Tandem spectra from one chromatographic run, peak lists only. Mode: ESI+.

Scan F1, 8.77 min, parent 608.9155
strong (>30%): 87.045
medium (5-30%): 117.093 200.123 203.129 417.247 533.333 588.391 588.896

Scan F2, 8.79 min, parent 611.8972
strong (>30%): 611.896
medium (5-30%): 87.046 203.127 588.396 588.890 589.393
weak (<5%): 284.817 341.199 417.248 591.375

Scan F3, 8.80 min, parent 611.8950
strong (>30%): 87.046 611.894
medium (5-30%): 588.391 588.878
weak (<5%): 89.062 203.126 284.816

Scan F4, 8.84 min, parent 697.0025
strong (>30%): 117.092 158.966 175.133 311.297 312.303

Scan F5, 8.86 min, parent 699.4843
strong (>30%): 699.484
medium (5-30%): 117.093 175.135 311.298
weak (<5%): 226.955

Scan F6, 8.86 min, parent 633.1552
strong (>30%): 633.156
medium (5-30%): 223.067 224.064 225.061 286.013 287.011 299.067 300.070 355.070 356.078 357.071 373.098
weak (<5%): 226.045 227.048 285.013 301.067 302.066 358.066 359.035 360.028 361.034 631.398

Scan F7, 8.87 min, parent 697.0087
strong (>30%): 117.091 175.135 311.302 693.459 694.468

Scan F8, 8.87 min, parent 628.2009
strong (>30%): 223.065 299.064 355.073
medium (5-30%): 73.049 91.058 167.056 224.065 225.045 281.055 285.013 286.013 297.088 300.064 301.058 356.072 357.074 359.031 360.032 371.105 372.110 373.094 429.092

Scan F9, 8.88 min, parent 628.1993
strong (>30%): 223.065 285.012 299.066 355.074 356.075
medium (5-30%): 73.048 149.045 167.057 224.065 225.045 281.054 286.009 297.081 300.064 301.066 303.025 357.072 359.030 360.031 371.103 429.092 431.089

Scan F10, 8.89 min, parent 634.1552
strong (>30%): 634.155
medium (5-30%): 158.967 184.893 225.047 285.013 287.014 301.060 357.069 358.072 359.068 361.026 373.100

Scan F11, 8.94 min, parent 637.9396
strong (>30%): 87.045
medium (5-30%): 117.090 158.968 203.128 226.952

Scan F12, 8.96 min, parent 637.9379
strong (>30%): 87.046
medium (5-30%): 117.094 145.086 157.123 184.889 203.132 311.299 359.206 457.281 617.417 617.914 635.160

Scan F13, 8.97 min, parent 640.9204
strong (>30%): 87.046 640.919
weak (<5%): 203.124 617.410 617.917

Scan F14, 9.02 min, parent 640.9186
strong (>30%): 640.920
medium (5-30%): 87.046 203.131
weak (<5%): 617.896

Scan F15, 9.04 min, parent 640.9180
strong (>30%): 87.045 640.921
medium (5-30%): 184.893 417.250 573.366 617.408 617.907 639.310

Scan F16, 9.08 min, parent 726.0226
strong (>30%): 117.093 175.136 233.178

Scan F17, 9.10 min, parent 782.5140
strong (>30%): 167.108 181.125 185.119 199.135 383.246 782.515
medium (5-30%): 111.082 125.098 143.073 182.129 186.124 200.137 369.231 384.250
weak (<5%): 125.062 168.109 203.130 327.187 365.236 366.236

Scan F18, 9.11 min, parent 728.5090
strong (>30%): 728.507
medium (5-30%): 117.091 175.135 186.125 215.148
weak (<5%): 87.045

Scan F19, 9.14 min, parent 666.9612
strong (>30%): 87.045
medium (5-30%): 145.086 622.041

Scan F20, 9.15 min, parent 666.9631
strong (>30%): 87.045
medium (5-30%): 184.892 203.129 261.177 646.430 663.456

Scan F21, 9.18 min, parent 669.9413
strong (>30%): 669.941
medium (5-30%): 87.045 203.131 646.440 646.940
weak (<5%): 99.083 261.170 341.208 475.296

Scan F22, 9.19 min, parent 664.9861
strong (>30%): 87.045
medium (5-30%): 88.048 115.075 117.094 145.088 184.075 200.125 203.129 233.178 258.168 591.386 649.413 663.433

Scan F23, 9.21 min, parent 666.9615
strong (>30%): 87.045
medium (5-30%): 81.032 88.050 99.081 117.091 145.087 203.130 261.171 417.252 475.290 591.373 622.037 646.441 646.937
weak (<5%): 118.095 200.121 233.178 647.977 665.456

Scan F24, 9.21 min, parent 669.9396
strong (>30%): 669.942
medium (5-30%): 87.045 203.129 646.440
weak (<5%): 81.033 145.086 184.894 341.200 359.212 417.250 533.338 622.038 646.935 647.438

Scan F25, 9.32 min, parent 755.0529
strong (>30%): 117.095 175.136 233.179 291.227

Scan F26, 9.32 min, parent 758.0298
strong (>30%): 758.033
medium (5-30%): 117.091 175.135 756.528

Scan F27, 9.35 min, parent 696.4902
strong (>30%): 87.045 203.129
medium (5-30%): 81.034 175.139 216.931 319.217 417.253 675.956 693.459

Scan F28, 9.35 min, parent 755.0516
strong (>30%): 117.094 175.138

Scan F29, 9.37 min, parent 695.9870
strong (>30%): 87.045
medium (5-30%): 117.093 145.089 203.133 233.178 261.174 475.295 675.460
weak (<5%): 200.126 226.956 319.220 399.248 533.332 591.378 649.423 675.973 676.469

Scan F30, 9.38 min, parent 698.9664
strong (>30%): 698.964
medium (5-30%): 87.046 203.132 675.957
weak (<5%): 81.031 88.051 145.086 226.953 261.175 319.216 417.246 531.322 675.457

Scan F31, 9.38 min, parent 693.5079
strong (>30%): 87.045
medium (5-30%): 88.048 99.082 117.093 145.087 158.968 175.135 203.131 226.953 261.171 319.215 399.239
weak (<5%): 200.128 233.182 359.210 573.366 649.417 675.460 691.463

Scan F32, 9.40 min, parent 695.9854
strong (>30%): 87.046
medium (5-30%): 117.091 145.088 200.125 203.132 229.146 261.176 341.203 417.252 675.461 675.967 676.457
weak (<5%): 88.050 99.082 157.125 175.136 226.953 234.187 319.219 399.237 649.425 693.459

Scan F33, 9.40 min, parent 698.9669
strong (>30%): 698.965
medium (5-30%): 87.046 203.131 675.462
weak (<5%): 81.033 117.093 145.087 200.124 226.956 261.177 319.220 320.216 341.197 399.245 417.252 475.292 515.339 533.340 649.430 675.968 676.461 697.370

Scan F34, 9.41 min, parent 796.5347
strong (>30%): 181.125 185.120 199.136 796.534
medium (5-30%): 125.098 143.072 167.109 182.129 200.140 383.248 384.250 397.268
weak (<5%): 107.087 111.081 135.117 139.114 186.124 365.239 398.269 581.376 793.509 794.508

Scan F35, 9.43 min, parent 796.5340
strong (>30%): 181.125 185.120 199.136 796.533
medium (5-30%): 125.098 143.073 167.110 182.129 200.139 383.250 384.253 397.265
weak (<5%): 107.089 111.082 126.101 163.114 168.113 186.124 203.132 365.240 398.267 581.377

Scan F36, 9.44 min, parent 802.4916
strong (>30%): 802.493
medium (5-30%): 199.136
weak (<5%): 125.096 181.125 182.127 185.121 200.141 385.255 405.234 419.254 798.547 799.539

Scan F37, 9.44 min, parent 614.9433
strong (>30%): 99.086 157.127 184.892 594.414 594.915 611.401 611.890 612.409 613.433

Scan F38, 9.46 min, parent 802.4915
strong (>30%): 802.493
medium (5-30%): 181.126
weak (<5%): 125.099 185.120 199.136 200.141 201.146 384.258 419.254 603.358 798.549 799.544 800.537

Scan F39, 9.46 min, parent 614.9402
strong (>30%): 99.083 157.124 611.900 612.410
medium (5-30%): 87.045 177.121 215.170 444.782 594.404 611.384

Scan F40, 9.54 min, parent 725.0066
strong (>30%): 87.046 203.133
medium (5-30%): 226.954 252.882 261.178 341.199 359.216 417.255

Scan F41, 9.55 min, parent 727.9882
strong (>30%): 727.987
medium (5-30%): 87.046
weak (<5%): 88.049 145.088 200.129 203.134 417.254 704.987 724.832 725.157 725.508 725.830

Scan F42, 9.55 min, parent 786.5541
strong (>30%): 786.556
medium (5-30%): 117.093 175.135 226.956 233.176

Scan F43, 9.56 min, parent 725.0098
strong (>30%): 87.046
medium (5-30%): 117.093 145.089 175.133 200.125 203.132 204.134 226.960 233.181 261.174 704.481 704.984
weak (<5%): 157.125 229.141 291.218 309.279 475.295 707.463

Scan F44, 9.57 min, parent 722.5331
strong (>30%): 87.046 203.131
medium (5-30%): 88.048 101.098 117.093 145.088 175.135 200.125 204.135 229.149 233.180 258.167 261.178 319.215 341.197 417.247 475.292 704.487 707.457
weak (<5%): 309.286 399.246

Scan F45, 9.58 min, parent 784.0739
strong (>30%): 117.094 157.108 175.137 186.129 233.178
medium (5-30%): 81.034 87.046 206.145

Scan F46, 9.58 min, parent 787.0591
strong (>30%): 787.057
medium (5-30%): 87.046 117.092 175.136 186.129 233.178 785.545
weak (<5%): 215.149

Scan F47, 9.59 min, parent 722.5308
strong (>30%): 87.046
medium (5-30%): 117.094 145.088 175.137 200.127 203.131 261.178 309.285 319.217 341.193 417.258 704.482
weak (<5%): 88.048 115.078 157.122 158.967 184.082 229.147 233.180 475.289 533.342 707.458

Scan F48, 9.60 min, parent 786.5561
strong (>30%): 786.555
medium (5-30%): 175.135 233.177
weak (<5%): 117.095 186.128

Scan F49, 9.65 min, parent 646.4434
strong (>30%): 646.442
medium (5-30%): 157.126 611.409 623.440
weak (<5%): 184.082 216.928 284.816

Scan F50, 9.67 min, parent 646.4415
strong (>30%): 646.442
medium (5-30%): 99.081 157.126 623.438 623.941
weak (<5%): 158.129 216.930 226.957 262.880 429.297 624.439 643.440

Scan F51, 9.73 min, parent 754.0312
strong (>30%): 87.046
medium (5-30%): 115.076 145.089 200.125 203.132 261.175 733.497

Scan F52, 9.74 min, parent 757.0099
strong (>30%): 757.008
medium (5-30%): 87.046 203.131
weak (<5%): 117.094 145.090 200.124 226.955 341.202 754.035 754.528

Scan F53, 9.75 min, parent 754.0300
strong (>30%): 87.046
medium (5-30%): 117.092 145.088 200.126 203.131 204.133 261.175 754.030
weak (<5%): 81.034 99.083 175.136 216.928 226.958 233.179 255.158 258.169 319.212 341.199 399.242 649.423 707.467 734.009

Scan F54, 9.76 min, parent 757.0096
strong (>30%): 757.010
medium (5-30%): 87.046 200.126 203.133
weak (<5%): 88.047 115.077 145.089 216.926 229.149 261.176 319.217 341.201 417.255 475.294 504.682 533.342 573.365 733.494 734.021 754.022

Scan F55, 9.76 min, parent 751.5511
strong (>30%): 87.046 203.131
medium (5-30%): 81.032 88.050 99.083 115.077 117.092 118.095 145.089 175.136 200.126 233.183 261.172 319.217 417.249 748.507 749.549
weak (<5%): 229.146 255.158 341.204 533.340 749.487

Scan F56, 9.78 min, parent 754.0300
strong (>30%): 87.046
medium (5-30%): 81.034 117.093 145.087 175.137 200.125 203.132 261.176 417.258
weak (<5%): 59.051 88.050 229.146 233.178 258.169 319.219 341.198 475.295 533.337 707.469 733.496 734.022 754.029

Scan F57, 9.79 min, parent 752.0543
strong (>30%): 87.046
medium (5-30%): 117.093 145.089 175.136 200.125 203.131 229.148 233.181 261.176 319.220 417.254 591.382 733.509
weak (<5%): 88.049 157.124 216.926 399.248 457.285 515.315 649.427 707.466 748.508

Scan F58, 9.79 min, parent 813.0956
strong (>30%): 117.093 175.135 181.127 185.122 186.128 199.137 213.153 215.149 233.181 810.544 811.561
medium (5-30%): 87.046 176.139 244.170 397.265

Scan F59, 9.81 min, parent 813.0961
strong (>30%): 117.093 175.134 181.125 199.135 215.148 810.544 811.553
medium (5-30%): 87.045 115.078 125.100 167.109 186.128 233.180 313.208 389.254 397.260

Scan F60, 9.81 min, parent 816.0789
strong (>30%): 816.079
medium (5-30%): 117.092 157.105 175.136 216.934 226.955 814.556
weak (<5%): 545.363 785.522

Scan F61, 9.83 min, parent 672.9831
strong (>30%): 157.123 669.439 669.948 670.452
medium (5-30%): 87.045 215.172 233.180 670.962 671.462

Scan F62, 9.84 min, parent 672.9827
strong (>30%): 99.082 157.126 652.963 669.439 669.945 670.442
medium (5-30%): 117.093 158.125 158.967 175.137 184.894 429.291 444.777 640.428 670.932 671.452

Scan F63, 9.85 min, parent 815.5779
strong (>30%): 815.577
medium (5-30%): 117.093 175.136 233.180 309.279 814.073
weak (<5%): 87.044 199.136 813.557

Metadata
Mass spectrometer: maXis
Run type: blank
Method: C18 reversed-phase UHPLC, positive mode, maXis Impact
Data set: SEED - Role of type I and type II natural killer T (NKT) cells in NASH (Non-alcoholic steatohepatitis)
